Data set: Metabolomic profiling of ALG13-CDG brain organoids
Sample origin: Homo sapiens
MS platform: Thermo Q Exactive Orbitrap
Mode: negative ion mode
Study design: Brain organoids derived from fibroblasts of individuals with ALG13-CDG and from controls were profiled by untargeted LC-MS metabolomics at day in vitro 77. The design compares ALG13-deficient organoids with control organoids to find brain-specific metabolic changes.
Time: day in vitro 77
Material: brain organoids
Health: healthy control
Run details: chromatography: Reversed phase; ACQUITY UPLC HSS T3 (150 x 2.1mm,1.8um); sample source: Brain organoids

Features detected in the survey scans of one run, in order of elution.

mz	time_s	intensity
293.938	879	5.4e6
210.008	879	5.4e6
173.009	880	1.2e6
116.929	881	1.6e7
188.093	881	5.8e6
291.980	882	2.7e6
177.041	883	9.9e5
182.997	883	5.6e5
314.876	884	6.1e5
332.189	884	5.5e5
116.929	885	1.5e7
216.909	885	4.0e6
259.839	885	3.4e6
196.885	885	2.9e6
196.923	885	2.0e6
174.937	885	6.4e5
97.960	886	9.4e5
215.184	886	5.9e5
178.963	887	1.1e6
218.067	888	1.2e6
141.056	889	1.7e6
118.942	889	6.9e5
153.056	890	7.4e6
96.962	890	6.7e5
133.014	890	1.6e7
402.011	890	5.7e5
115.040	891	1.2e7
172.025	891	1.3e6
204.051	892	2.3e6
656.032	892	5.8e5
141.017	892	1.4e7
282.953	892	1.1e7
153.056	892	8.1e6
214.181	892	4.8e6
558.065	892	2.6e6
109.066	892	1.1e6
133.014	895	1.6e7
147.030	895	3.0e6
205.035	895	2.6e6
266.958	895	2.5e6
